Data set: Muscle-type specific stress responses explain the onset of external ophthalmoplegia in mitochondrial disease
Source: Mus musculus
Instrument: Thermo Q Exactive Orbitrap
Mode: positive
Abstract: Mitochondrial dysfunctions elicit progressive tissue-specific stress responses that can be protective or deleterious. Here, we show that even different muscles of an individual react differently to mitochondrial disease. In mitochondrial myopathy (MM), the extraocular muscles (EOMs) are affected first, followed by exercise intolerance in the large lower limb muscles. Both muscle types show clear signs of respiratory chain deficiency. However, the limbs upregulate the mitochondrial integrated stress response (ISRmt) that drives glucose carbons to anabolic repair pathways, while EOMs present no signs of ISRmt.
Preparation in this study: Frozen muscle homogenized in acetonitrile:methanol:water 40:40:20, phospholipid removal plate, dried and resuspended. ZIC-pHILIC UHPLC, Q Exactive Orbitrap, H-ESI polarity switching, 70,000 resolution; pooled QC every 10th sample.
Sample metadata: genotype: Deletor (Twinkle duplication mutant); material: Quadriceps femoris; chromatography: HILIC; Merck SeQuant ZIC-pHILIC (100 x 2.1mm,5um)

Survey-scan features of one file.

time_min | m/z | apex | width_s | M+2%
2.85 | 128.954 | 8.4e7 | 19 | -
2.85 | 274.910 | 1.1e7 | 69 | -
2.85 | 220.118 | 9.3e6 | 12 | -
2.85 | 232.154 | 5.7e6 | 13 | -
2.87 | 62.982 | 1.4e7 | 6 | -
2.93 | 83.060 | 4.8e6 | 15 | -
2.93 | 74.096 | 3.6e6 | 7 | -
2.93 | 106.972 | 3.1e6 | 7 | -
2.95 | 62.982 | 1.5e7 | 21 | -
2.95 | 64.016 | 1.0e7 | 11 | -
2.99 | 62.982 | 1.3e7 | 3 | -
2.99 | 64.016 | 9.3e6 | 3 | -
2.99 | 74.096 | 3.6e6 | 26 | -
3.08 | 64.016 | 1.0e7 | 7 | -
3.10 | 83.060 | 4.3e6 | 6 | -
3.24 | 83.060 | 4.5e6 | 14 | -
3.28 | 62.982 | 1.2e7 | 8 | -
3.36 | 62.982 | 1.1e7 | 6 | -
3.37 | 128.954 | 6.3e7 | 6 | -
3.41 | 124.059 | 9.9e6 | 16 | -
3.41 | 83.060 | 5.3e6 | 13 | -
3.41 | 74.096 | 3.1e6 | 13 | -
3.51 | 272.186 | 3.9e6 | 35 | -
3.55 | 62.982 | 8.3e6 | 6 | -
3.57 | 69.045 | 6.3e6 | 12 | -
3.59 | 64.016 | 7.8e6 | 11 | -
3.63 | 62.982 | 7.7e6 | 12 | -
3.65 | 302.196 | 1.1e7 | 7 | -
3.67 | 246.206 | 2.1e7 | 13 | -
3.69 | 203.178 | 4.5e6 | 5 | -
3.71 | 202.180 | 1.5e9 | 6 | -
3.71 | 123.055 | 5.5e8 | 6 | -
3.71 | 69.045 | 3.7e7 | 3 | -
3.71 | 298.097 | 5.8e6 | 6 | -
3.71 | 260.186 | 5.7e6 | 6 | -
3.71 | 229.155 | 5.0e6 | 5 | -
3.71 | 275.110 | 4.9e6 | 6 | -
3.71 | 270.155 | 3.9e6 | 6 | -
3.71 | 314.181 | 3.8e6 | 6 | -
3.71 | 319.136 | 3.7e6 | 5 | -
3.71 | 102.091 | 3.6e6 | 5 | -
3.71 | 358.207 | 3.6e6 | 5 | -
3.71 | 186.149 | 3.3e6 | 5 | -
3.73 | 148.097 | 1.6e7 | 7 | -
3.73 | 64.016 | 1.2e7 | 10 | -
3.73 | 266.152 | 6.7e6 | 6 | -
3.73 | 124.052 | 4.4e6 | 6 | -
3.74 | 130.086 | 1.4e7 | 8 | -
3.74 | 231.084 | 4.9e6 | 6 | -
3.78 | 69.045 | 2.8e8 | 5 | -
3.78 | 128.954 | 7.7e7 | 7 | -
3.78 | 168.946 | 2.2e7 | 81 | -
3.78 | 246.170 | 1.6e7 | 8 | -
3.78 | 139.050 | 4.7e6 | 6 | -
3.78 | 209.102 | 4.3e6 | 7 | -
3.78 | 166.086 | 3.5e6 | 6 | -
3.78 | 118.086 | 3.2e6 | 5 | -
3.82 | 134.081 | 5.7e6 | 3 | -
3.86 | 128.954 | 6.5e7 | 14 | -
3.86 | 62.982 | 1.3e7 | 7 | -
3.86 | 118.086 | 4.4e6 | 15 | -
3.88 | 134.081 | 1.5e7 | 5 | 1
3.88 | 244.154 | 4.6e6 | 12 | -
3.88 | 156.063 | 3.0e6 | 7 | -
3.92 | 64.016 | 1.1e7 | 9 | -
3.92 | 83.060 | 5.1e6 | 12 | -
3.92 | 74.096 | 3.5e6 | 16 | -
4.00 | 234.918 | 1.5e7 | 76 | 1
4.00 | 62.982 | 1.3e7 | 14 | -
4.00 | 274.910 | 8.9e6 | 67 | -
4.00 | 211.119 | 4.7e6 | 11 | -
4.04 | 150.113 | 5.7e6 | 6 | -
4.06 | 251.160 | 2.0e7 | 14 | 1
4.08 | 83.060 | 3.7e6 | 9 | -
4.13 | 138.128 | 8.8e6 | 30 | -
4.17 | 232.154 | 6.8e7 | 14 | 1
4.17 | 64.016 | 7.7e6 | 11 | -
4.23 | 62.982 | 8.8e6 | 8 | -
4.23 | 138.128 | 8.2e6 | 18 | -
4.25 | 150.113 | 9.7e6 | 13 | -
4.35 | 220.118 | 6.1e7 | 16 | 1
4.35 | 242.100 | 1.8e7 | 16 | 1
4.37 | 144.138 | 1.5e7 | 15 | -
4.37 | 62.982 | 1.1e7 | 13 | -
4.37 | 212.095 | 6.8e6 | 74 | -
4.37 | 202.107 | 3.3e6 | 16 | -
4.37 | 160.133 | 2.9e6 | 13 | -
4.43 | 83.060 | 5.1e6 | 18 | -
4.43 | 74.096 | 3.2e6 | 16 | -
4.52 | 128.954 | 4.7e7 | 6 | -
4.52 | 83.060 | 4.8e6 | 12 | -
4.54 | 64.016 | 9.1e6 | 14 | -
4.60 | 268.104 | 2.1e7 | 14 | 1
4.62 | 258.170 | 3.5e6 | 22 | -
4.70 | 215.139 | 3.7e6 | 19 | 1
4.72 | 74.096 | 3.2e6 | 25 | -
4.76 | 128.954 | 5.2e7 | 5 | -
4.76 | 62.982 | 1.2e7 | 9 | -
4.76 | 136.062 | 8.1e6 | 5 | -
4.76 | 83.060 | 5.0e6 | 9 | -
4.76 | 164.092 | 3.0e6 | 21 | -
4.89 | 128.954 | 4.7e7 | 40 | -
4.91 | 136.062 | 3.5e7 | 12 | -
4.91 | 62.982 | 1.0e7 | 12 | -
4.91 | 230.248 | 4.3e6 | 25 | -
4.93 | 83.060 | 4.2e6 | 5 | -
4.95 | 64.016 | 5.9e6 | 6 | -
5.03 | 218.139 | 3.6e7 | 16 | 1
5.03 | 62.982 | 1.0e7 | 9 | -
5.03 | 64.016 | 8.1e6 | 8 | -
5.03 | 83.060 | 5.2e6 | 6 | -
5.05 | 136.048 | 1.0e7 | 6 | -
5.05 | 118.086 | 3.3e6 | 55 | -
5.11 | 241.155 | 5.0e6 | 73 | -
5.15 | 158.030 | 1.2e7 | 14 | -
5.17 | 114.066 | 3.8e8 | 16 | -
5.17 | 227.125 | 8.3e7 | 13 | 1
5.17 | 136.048 | 2.1e7 | 12 | -
5.17 | 115.063 | 3.9e6 | 17 | -
5.17 | 229.167 | 3.4e6 | 19 | -
5.19 | 62.982 | 7.8e6 | 8 | -
5.21 | 229.155 | 4.1e8 | 20 | 1
5.21 | 114.062 | 3.4e6 | 8 | -
5.26 | 158.118 | 6.9e6 | 14 | -
5.30 | 62.982 | 8.7e6 | 15 | -
5.42 | 212.095 | 8.9e6 | 17 | 5
5.42 | 250.043 | 5.9e6 | 17 | -
5.50 | 166.086 | 1.5e8 | 14 | -
5.50 | 120.081 | 2.4e7 | 16 | -
5.50 | 83.060 | 7.3e6 | 32 | -
5.50 | 74.097 | 4.0e6 | 47 | -
5.50 | 104.071 | 3.7e6 | 9 | -
5.54 | 202.217 | 1.3e7 | 23 | 1
5.54 | 210.050 | 9.1e6 | 19 | -
5.55 | 137.081 | 2.2e7 | 7 | -
5.55 | 128.954 | 2.2e7 | 6 | -
5.57 | 114.066 | 8.6e6 | 5 | -
5.59 | 119.070 | 4.7e6 | 18 | -
5.61 | 289.041 | 5.6e6 | 15 | -
5.63 | 159.063 | 1.8e7 | 18 | 1
5.63 | 303.122 | 6.3e6 | 16 | 2
5.65 | 137.081 | 2.1e7 | 14 | 1
5.65 | 154.108 | 3.0e6 | 20 | -
5.67 | 64.016 | 7.9e6 | 11 | -
5.69 | 128.954 | 2.4e7 | 11 | -
5.79 | 242.114 | 6.7e6 | 34 | -
5.81 | 128.954 | 2.6e7 | 14 | -
5.81 | 171.113 | 3.2e6 | 54 | -
5.87 | 159.028 | 1.9e7 | 5 | -
5.87 | 62.982 | 7.3e6 | 10 | -
5.90 | 144.102 | 2.1e7 | 6 | -
5.92 | 138.043 | 3.7e6 | 5 | -
5.94 | 262.165 | 1.8e7 | 20 | 1
5.96 | 62.982 | 6.1e6 | 24 | -
6.02 | 137.046 | 3.9e8 | 13 | -
6.02 | 144.102 | 3.8e7 | 13 | 1
6.02 | 76.076 | 1.0e7 | 9 | -
6.02 | 138.043 | 5.7e6 | 9 | -
6.04 | 159.028 | 5.8e7 | 14 | -
6.04 | 181.010 | 1.6e7 | 15 | -
6.04 | 295.066 | 1.1e7 | 12 | -
6.04 | 202.992 | 6.5e6 | 16 | -
6.04 | 273.084 | 5.0e6 | 9 | -
6.04 | 175.002 | 4.4e6 | 14 | 8
6.06 | 61.040 | 1.9e7 | 3 | -
6.10 | 61.040 | 6.8e7 | 5 | -
6.10 | 76.076 | 1.5e7 | 12 | -
6.10 | 83.060 | 5.8e6 | 22 | -
6.12 | 61.040 | 7.7e7 | 5 | -
6.16 | 102.066 | 3.0e6 | 7 | -
6.18 | 61.040 | 1.2e8 | 6 | -
6.20 | 61.040 | 1.4e8 | 3 | -
6.23 | 61.040 | 1.6e8 | 5 | -
6.25 | 121.072 | 1.7e7 | 15 | -
6.25 | 102.066 | 4.7e6 | 8 | -
6.27 | 61.040 | 1.8e8 | 9 | -
6.31 | 132.102 | 1.2e8 | 8 | -
6.33 | 86.096 | 1.6e7 | 13 | -
6.45 | 85.028 | 6.7e6 | 7 | -
6.47 | 61.040 | 1.9e7 | 8 | -
6.49 | 359.104 | 6.3e6 | 22 | -
6.49 | 204.108 | 3.6e6 | 16 | -
6.51 | 226.105 | 4.9e6 | 17 | -
6.54 | 204.123 | 2.1e9 | 20 | 1
6.54 | 58.065 | 7.0e6 | 14 | -
6.56 | 85.028 | 9.3e6 | 9 | -
6.56 | 83.060 | 7.8e6 | 42 | -
6.56 | 64.016 | 7.8e6 | 34 | -
6.58 | 128.954 | 1.2e7 | 21 | -
6.60 | 204.113 | 1.7e7 | 17 | -
6.60 | 205.121 | 6.8e6 | 16 | -
6.60 | 204.201 | 4.2e6 | 16 | -
6.60 | 59.073 | 3.8e6 | 17 | -
6.60 | 204.105 | 3.7e6 | 15 | -
6.62 | 204.131 | 9.5e6 | 19 | -
6.74 | 118.086 | 2.1e8 | 5 | -
6.74 | 128.954 | 9.0e6 | 7 | -
6.76 | 127.073 | 1.7e7 | 13 | -
6.81 | 118.082 | 3.6e6 | 7 | -
6.81 | 62.982 | 3.5e6 | 15 | -
6.83 | 130.086 | 4.7e6 | 20 | -
6.83 | 299.172 | 3.5e6 | 16 | -
6.85 | 132.102 | 9.1e7 | 16 | -
6.85 | 174.185 | 2.4e7 | 27 | -
6.85 | 86.096 | 1.4e7 | 5 | -
6.85 | 140.068 | 5.2e6 | 14 | -
6.85 | 118.090 | 4.1e6 | 16 | -
6.85 | 144.928 | 3.7e6 | 35 | -
6.87 | 332.164 | 5.5e6 | 27 | -
6.87 | 58.065 | 4.4e6 | 6 | -
6.89 | 118.091 | 4.6e6 | 13 | 62
6.91 | 235.165 | 3.1e6 | 12 | -
6.93 | 118.086 | 7.6e8 | 15 | -
6.93 | 119.090 | 4.4e7 | 15 | -
6.93 | 86.096 | 1.6e7 | 8 | -
6.93 | 218.139 | 4.9e6 | 16 | -
6.95 | 58.065 | 4.5e6 | 9 | -
7.01 | 83.060 | 6.5e6 | 22 | -
7.01 | 104.071 | 4.3e6 | 30 | -
7.01 | 74.097 | 4.1e6 | 88 | -
7.03 | 138.049 | 9.0e6 | 6 | -
7.03 | 313.052 | 4.5e6 | 22 | -
7.03 | 104.053 | 4.2e6 | 6 | -
7.07 | 291.070 | 3.9e7 | 19 | -
7.11 | 150.058 | 1.2e8 | 15 | 4
7.12 | 137.046 | 2.2e8 | 16 | -
7.12 | 269.088 | 9.8e7 | 16 | 1
7.12 | 248.149 | 8.8e7 | 17 | 1
7.12 | 133.032 | 4.9e7 | 14 | 3
7.12 | 537.169 | 7.6e6 | 10 | 5
7.12 | 104.053 | 6.3e6 | 9 | -
7.12 | 151.062 | 5.7e6 | 15 | 5
7.12 | 559.151 | 4.8e6 | 13 | 4
7.12 | 292.074 | 4.3e6 | 20 | -
7.12 | 418.139 | 3.4e6 | 12 | -
7.20 | 307.044 | 3.2e7 | 22 | 7
7.20 | 138.049 | 9.8e6 | 7 | -
7.24 | 164.092 | 3.6e7 | 22 | -
7.40 | 83.060 | 4.4e6 | 9 | -
7.42 | 157.061 | 7.0e6 | 12 | -
7.42 | 228.098 | 5.9e6 | 11 | -
7.42 | 139.050 | 4.9e6 | 5 | -
7.42 | 144.928 | 3.9e6 | 39 | 7
7.42 | 189.074 | 3.1e6 | 14 | -
7.42 | 104.071 | 3.0e6 | 8 | -
7.47 | 138.055 | 8.6e7 | 13 | -
7.47 | 139.050 | 6.9e6 | 8 | -
7.47 | 78.956 | 3.5e6 | 9 | -
7.51 | 205.097 | 3.2e7 | 14 | 1
7.51 | 188.071 | 2.4e7 | 14 | -
7.53 | 116.107 | 2.3e7 | 5 | -
7.53 | 83.060 | 5.2e6 | 11 | -
7.53 | 104.071 | 4.6e6 | 7 | -
7.53 | 94.930 | 3.2e6 | 10 | -
7.55 | 201.053 | 7.8e6 | 12 | 1
7.61 | 58.066 | 6.7e6 | 7 | -
7.63 | 78.956 | 4.0e6 | 15 | -
7.69 | 78.956 | 3.1e6 | 5 | -
7.73 | 116.107 | 8.5e7 | 16 | -
7.73 | 58.065 | 9.9e6 | 11 | -
7.73 | 117.110 | 5.5e6 | 15 | -
7.75 | 104.071 | 5.4e6 | 11 | -
7.77 | 224.113 | 4.5e6 | 20 | -
7.79 | 78.956 | 3.4e6 | 6 | -
7.82 | 104.071 | 1.5e7 | 5 | -
7.86 | 244.093 | 1.2e7 | 14 | -
7.86 | 282.049 | 7.0e6 | 13 | 6
7.88 | 112.051 | 3.7e6 | 11 | -
7.90 | 204.123 | 1.3e7 | 5 | -
7.90 | 94.930 | 1.1e7 | 14 | -
7.90 | 78.956 | 4.0e6 | 15 | -
7.90 | 114.066 | 3.9e6 | 9 | -
7.90 | 74.097 | 3.9e6 | 22 | -
7.92 | 104.071 | 3.5e7 | 8 | 1
7.92 | 160.901 | 1.1e7 | 58 | -
7.92 | 83.060 | 4.6e6 | 6 | -
8.00 | 118.086 | 8.9e7 | 5 | -
8.00 | 72.081 | 2.2e7 | 5 | -
8.00 | 94.930 | 1.4e7 | 6 | -
8.04 | 83.060 | 4.7e6 | 18 | -
8.06 | 118.086 | 1.8e8 | 9 | -
8.06 | 212.095 | 2.5e7 | 25 | -
8.08 | 72.081 | 4.4e7 | 12 | -
8.10 | 119.090 | 9.4e6 | 12 | -
8.10 | 224.113 | 3.4e6 | 11 | -
8.12 | 94.930 | 2.1e7 | 15 | -
8.14 | 130.086 | 1.3e7 | 11 | -
8.18 | 204.123 | 7.5e6 | 5 | -
8.22 | 273.048 | 4.8e6 | 12 | 7
8.29 | 74.096 | 3.7e6 | 19 | -
8.31 | 94.930 | 3.3e7 | 9 | -
8.31 | 83.060 | 4.5e6 | 8 | -
8.31 | 96.928 | 4.3e6 | 7 | -
8.37 | 170.093 | 2.0e7 | 12 | -
8.39 | 70.065 | 5.5e6 | 4 | -
8.41 | 160.097 | 2.1e7 | 8 | -
8.41 | 282.120 | 3.6e6 | 13 | -
8.43 | 116.071 | 2.7e8 | 5 | -
8.47 | 176.875 | 1.8e8 | 45 | 21
8.47 | 171.113 | 6.0e6 | 98 | -
8.47 | 150.089 | 5.1e6 | 5 | -
8.47 | 262.129 | 4.1e6 | 8 | -
8.47 | 232.124 | 3.8e6 | 5 | -
8.47 | 224.128 | 3.3e6 | 43 | -
8.47 | 202.180 | 3.1e6 | 6 | -
8.51 | 70.065 | 3.2e7 | 7 | -
8.51 | 117.074 | 2.7e7 | 5 | -
8.51 | 96.928 | 5.8e6 | 12 | -
8.53 | 116.071 | 4.7e8 | 8 | -
8.53 | 94.930 | 4.2e7 | 8 | -
8.53 | 70.065 | 3.4e7 | 10 | -
8.56 | 117.074 | 2.4e7 | 6 | -
8.56 | 267.137 | 1.0e7 | 12 | 5
8.64 | 229.155 | 1.9e8 | 12 | -
8.74 | 314.788 | 1.1e7 | 38 | -
8.76 | 182.081 | 5.5e7 | 9 | -
8.76 | 143.082 | 7.9e6 | 9 | -
8.76 | 295.949 | 7.9e6 | 10 | 24
8.76 | 165.055 | 6.5e6 | 9 | -
8.76 | 250.051 | 6.5e6 | 12 | -
8.76 | 136.076 | 6.0e6 | 10 | -
8.76 | 161.092 | 5.3e6 | 8 | -
8.76 | 257.993 | 4.2e6 | 12 | 15
8.76 | 316.786 | 3.8e6 | 41 | -
8.82 | 94.930 | 1.0e8 | 12 | -
8.82 | 162.116 | 2.9e7 | 5 | -
8.82 | 178.873 | 2.8e7 | 22 | -
8.82 | 96.928 | 1.2e7 | 20 | -
8.82 | 162.120 | 9.6e6 | 6 | -
8.82 | 58.065 | 9.4e6 | 3 | -
8.82 | 90.091 | 8.8e6 | 9 | -
8.82 | 83.060 | 6.8e6 | 36 | -
8.82 | 74.096 | 5.9e6 | 8 | -
8.82 | 138.920 | 4.1e6 | 17 | -
8.82 | 166.053 | 4.1e6 | 6 | -
8.82 | 130.159 | 3.9e6 | 20 | -
8.82 | 79.990 | 3.8e6 | 13 | -
8.82 | 59.073 | 3.2e6 | 6 | -
8.84 | 146.118 | 1.5e7 | 5 | -
8.84 | 162.105 | 1.2e7 | 12 | -
8.84 | 232.842 | 1.2e7 | 38 | -
8.84 | 276.832 | 9.0e6 | 38 | -
8.84 | 376.788 | 6.8e6 | 33 | -
8.84 | 162.123 | 6.0e6 | 5 | -
8.84 | 162.058 | 4.1e6 | 14 | -
8.84 | 234.840 | 3.7e6 | 36 | -
8.84 | 160.124 | 3.2e6 | 6 | -
8.86 | 160.125 | 5.5e6 | 10 | -
8.86 | 476.744 | 3.8e6 | 28 | -
8.86 | 378.786 | 3.0e6 | 27 | -
8.87 | 162.112 | 1.8e9 | 14 | 1
8.87 | 58.065 | 9.7e6 | 5 | -
8.89 | 59.073 | 4.1e6 | 13 | -
8.89 | 414.744 | 2.9e6 | 24 | -
8.91 | 160.133 | 1.6e9 | 13 | -
8.91 | 162.107 | 1.4e7 | 13 | -
8.91 | 161.131 | 4.9e6 | 9 | -
8.91 | 60.081 | 3.3e6 | 10 | -
8.93 | 162.119 | 1.2e7 | 14 | -
8.93 | 163.110 | 6.4e6 | 13 | -
8.95 | 146.118 | 6.7e7 | 9 | -
8.95 | 58.065 | 1.0e7 | 7 | -
8.99 | 250.808 | 4.8e6 | 24 | -
9.01 | 279.145 | 3.5e6 | 10 | -
9.05 | 357.213 | 3.5e7 | 13 | 2
9.05 | 175.108 | 1.0e7 | 8 | -
9.15 | 112.896 | 6.3e7 | 8 | -
9.15 | 114.893 | 2.8e7 | 5 | -
9.15 | 262.129 | 2.2e7 | 12 | 1
9.15 | 118.086 | 9.7e6 | 15 | -
9.15 | 168.862 | 7.3e6 | 22 | -
9.15 | 104.071 | 6.8e6 | 5 | -
9.15 | 83.060 | 5.7e6 | 6 | -
9.15 | 188.826 | 4.9e6 | 12 | -
9.15 | 242.795 | 4.3e6 | 17 | -
9.15 | 114.066 | 4.2e6 | 17 | -
9.15 | 244.792 | 3.8e6 | 17 | -
9.15 | 171.113 | 3.2e6 | 22 | -
9.15 | 116.891 | 3.1e6 | 8 | -
9.15 | 170.860 | 3.0e6 | 23 | -
9.17 | 186.828 | 6.0e6 | 13 | -
9.17 | 385.129 | 4.4e6 | 14 | -
9.18 | 262.758 | 4.3e6 | 11 | -
9.18 | 336.691 | 3.7e6 | 11 | -
9.18 | 260.761 | 3.4e6 | 13 | -
9.26 | 250.051 | 5.9e6 | 10 | 8
9.28 | 248.113 | 1.0e7 | 10 | -
9.32 | 94.930 | 4.7e7 | 16 | -
9.32 | 232.842 | 8.7e6 | 8 | -
9.32 | 314.787 | 7.3e6 | 9 | -
9.32 | 276.832 | 6.3e6 | 10 | -
9.32 | 376.788 | 4.2e6 | 8 | -
9.34 | 234.840 | 3.0e6 | 7 | -
9.36 | 516.954 | 3.8e6 | 17 | 37
9.38 | 454.953 | 3.6e6 | 16 | -
9.40 | 121.068 | 1.2e8 | 14 | -
9.40 | 121.570 | 1.4e7 | 13 | -
9.40 | 354.997 | 1.0e7 | 17 | -
9.40 | 241.140 | 7.9e6 | 13 | -
9.40 | 176.128 | 5.1e6 | 10 | -
